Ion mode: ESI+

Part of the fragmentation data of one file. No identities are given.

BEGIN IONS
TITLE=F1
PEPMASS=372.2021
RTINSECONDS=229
372.202 100
END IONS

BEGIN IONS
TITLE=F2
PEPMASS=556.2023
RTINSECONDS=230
556.202 100
END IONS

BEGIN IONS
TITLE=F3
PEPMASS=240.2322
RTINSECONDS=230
240.232 100
END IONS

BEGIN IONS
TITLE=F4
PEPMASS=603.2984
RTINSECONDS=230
603.298 100
END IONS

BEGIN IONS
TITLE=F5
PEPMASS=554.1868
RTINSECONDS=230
554.187 100
END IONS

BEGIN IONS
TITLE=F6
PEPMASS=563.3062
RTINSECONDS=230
563.306 100
END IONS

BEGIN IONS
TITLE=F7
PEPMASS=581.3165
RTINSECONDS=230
581.317 100
END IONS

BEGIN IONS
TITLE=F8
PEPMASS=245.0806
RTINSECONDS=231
245.080 100
227.127 55
223.133 20
213.148 31
194.117 30
184.985 43
182.985 63
171.149 37
158.961 36
156.042 20
141.958 49
140.068 88
139.988 23
125.986 26
124.087 17
END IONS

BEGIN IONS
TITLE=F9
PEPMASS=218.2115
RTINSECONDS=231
218.212 100
END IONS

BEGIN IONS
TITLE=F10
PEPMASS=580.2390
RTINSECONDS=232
580.239 100
END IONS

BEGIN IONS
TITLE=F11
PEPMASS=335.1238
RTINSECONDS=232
335.124 100
END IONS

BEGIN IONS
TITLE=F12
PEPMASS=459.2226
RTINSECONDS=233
459.223 100
END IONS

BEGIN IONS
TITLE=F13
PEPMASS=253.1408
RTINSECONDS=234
253.141 100
END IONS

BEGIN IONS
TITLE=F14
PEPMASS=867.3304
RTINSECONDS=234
867.330 100
END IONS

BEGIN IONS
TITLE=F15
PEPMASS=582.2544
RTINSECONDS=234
582.254 100
END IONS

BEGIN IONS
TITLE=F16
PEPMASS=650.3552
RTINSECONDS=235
650.355 100
END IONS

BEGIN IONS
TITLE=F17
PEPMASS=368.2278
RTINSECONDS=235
368.228 24
299.074 7
291.199 11
290.196 69
286.201 8
267.120 12
228.131 14
227.128 100
223.133 46
198.149 7
195.102 30
184.986 7
182.985 15
177.055 12
171.149 9
169.086 13
163.039 14
158.961 8
156.042 7
141.959 13
140.068 13
125.986 7
END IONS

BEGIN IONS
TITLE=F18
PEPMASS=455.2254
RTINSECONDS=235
455.226 81
293.173 100
96.862 3
50.581 4
END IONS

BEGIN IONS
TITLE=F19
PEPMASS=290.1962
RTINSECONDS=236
290.196 100
END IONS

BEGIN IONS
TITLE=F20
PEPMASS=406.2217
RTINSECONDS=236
406.222 100
END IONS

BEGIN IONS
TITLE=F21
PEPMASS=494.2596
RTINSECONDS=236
494.260 100
END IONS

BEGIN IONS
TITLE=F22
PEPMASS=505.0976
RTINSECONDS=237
505.098 100
END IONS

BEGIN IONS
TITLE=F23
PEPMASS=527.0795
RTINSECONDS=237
527.079 100
END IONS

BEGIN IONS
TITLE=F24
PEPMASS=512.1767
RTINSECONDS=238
512.177 100
END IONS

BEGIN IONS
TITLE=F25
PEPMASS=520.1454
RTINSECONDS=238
520.145 100
END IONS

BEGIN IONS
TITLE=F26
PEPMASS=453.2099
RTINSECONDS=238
453.210 100
END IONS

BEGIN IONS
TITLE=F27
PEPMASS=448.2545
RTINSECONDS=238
448.255 100
END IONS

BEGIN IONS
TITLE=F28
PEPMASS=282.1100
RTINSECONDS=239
282.111 100
264.099 6
96.865 3
96.859 4
END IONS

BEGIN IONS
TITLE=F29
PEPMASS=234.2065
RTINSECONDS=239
234.206 100
END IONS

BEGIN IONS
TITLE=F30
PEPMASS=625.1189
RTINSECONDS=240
625.119 100
END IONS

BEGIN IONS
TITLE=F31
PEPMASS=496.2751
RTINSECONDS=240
496.275 100
END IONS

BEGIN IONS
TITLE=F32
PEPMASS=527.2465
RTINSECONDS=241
527.247 100
END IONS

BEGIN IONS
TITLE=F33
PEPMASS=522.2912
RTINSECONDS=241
522.291 100
END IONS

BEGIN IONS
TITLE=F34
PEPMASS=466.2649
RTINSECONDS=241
466.265 100
END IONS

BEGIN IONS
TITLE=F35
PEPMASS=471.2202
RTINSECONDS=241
471.220 100
END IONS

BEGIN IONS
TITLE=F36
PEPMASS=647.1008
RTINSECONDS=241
647.101 11
627.125 8
626.122 33
625.119 100
623.104 8
592.224 8
513.101 6
505.098 8
491.119 19
479.082 6
466.265 16
463.087 10
441.246 12
433.113 15
368.192 8
287.055 13
189.076 12
184.986 6
182.985 9
171.065 9
141.959 7
140.068 7
END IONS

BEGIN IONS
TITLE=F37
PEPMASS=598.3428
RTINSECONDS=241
598.343 2
465.325 2
464.322 9
457.219 4
443.251 4
442.249 24
441.246 100
420.267 3
419.264 11
401.253 7
383.243 4
368.191 4
239.200 11
222.193 7
221.190 41
203.179 12
146.081 9
143.107 6
135.117 3
END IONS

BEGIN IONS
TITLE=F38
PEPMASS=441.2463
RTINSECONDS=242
441.246 100
END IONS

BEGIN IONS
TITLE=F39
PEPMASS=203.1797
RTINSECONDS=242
203.180 100
END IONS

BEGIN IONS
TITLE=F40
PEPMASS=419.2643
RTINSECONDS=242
419.264 100
END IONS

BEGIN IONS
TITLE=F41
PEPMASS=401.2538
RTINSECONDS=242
401.254 100
END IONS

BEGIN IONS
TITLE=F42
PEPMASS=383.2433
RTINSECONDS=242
383.243 100
END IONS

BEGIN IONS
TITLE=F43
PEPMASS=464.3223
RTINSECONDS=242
464.322 100
END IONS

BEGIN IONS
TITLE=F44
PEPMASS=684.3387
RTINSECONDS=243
684.339 100
END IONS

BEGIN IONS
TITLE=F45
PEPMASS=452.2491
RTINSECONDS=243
452.249 100
END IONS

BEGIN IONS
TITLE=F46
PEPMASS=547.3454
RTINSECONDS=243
547.345 100
END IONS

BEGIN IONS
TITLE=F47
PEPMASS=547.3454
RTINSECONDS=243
547.347 100
410.261 1
367.283 18
203.053 4
96.861 4
62.022 1
END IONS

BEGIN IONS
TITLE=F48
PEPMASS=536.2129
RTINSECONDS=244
536.213 100
END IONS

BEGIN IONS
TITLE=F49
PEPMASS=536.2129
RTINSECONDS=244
339.124 100
321.113 68
307.097 99
289.086 42
255.898 4
134.872 5
96.865 4
96.860 8
57.078 4
END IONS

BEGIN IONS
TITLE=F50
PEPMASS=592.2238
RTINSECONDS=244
592.224 100
END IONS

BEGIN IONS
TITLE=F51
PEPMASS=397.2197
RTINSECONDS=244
397.220 100
END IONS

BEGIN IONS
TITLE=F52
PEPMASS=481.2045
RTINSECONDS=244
481.204 100
END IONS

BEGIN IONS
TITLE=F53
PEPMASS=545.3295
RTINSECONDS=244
545.329 22
525.363 5
523.347 6
465.102 6
456.355 6
455.351 19
442.249 23
441.246 100
439.230 8
438.344 5
437.341 14
419.263 7
401.253 5
397.220 11
309.118 8
293.123 6
279.107 6
239.200 7
222.193 5
221.190 28
203.179 9
188.092 6
END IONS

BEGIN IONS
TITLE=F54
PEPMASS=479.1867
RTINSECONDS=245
479.187 87
435.196 21
393.189 7
303.084 3
303.049 100
96.861 6
85.029 7
73.030 3
END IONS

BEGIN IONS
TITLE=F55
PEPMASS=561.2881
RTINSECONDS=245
561.288 100
END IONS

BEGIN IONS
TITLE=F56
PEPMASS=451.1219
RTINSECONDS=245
451.122 100
END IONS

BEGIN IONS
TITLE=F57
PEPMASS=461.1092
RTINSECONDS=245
461.109 100
END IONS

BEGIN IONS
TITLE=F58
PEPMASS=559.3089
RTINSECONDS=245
559.309 100
END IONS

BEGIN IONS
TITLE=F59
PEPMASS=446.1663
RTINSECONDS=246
446.166 100
END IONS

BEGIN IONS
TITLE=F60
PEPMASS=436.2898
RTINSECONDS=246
436.290 100
END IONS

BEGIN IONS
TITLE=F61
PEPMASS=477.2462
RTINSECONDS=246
477.246 100
END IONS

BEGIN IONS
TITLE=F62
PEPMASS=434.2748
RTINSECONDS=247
434.275 100
END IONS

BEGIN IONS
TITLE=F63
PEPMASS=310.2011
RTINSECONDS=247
310.201 100
END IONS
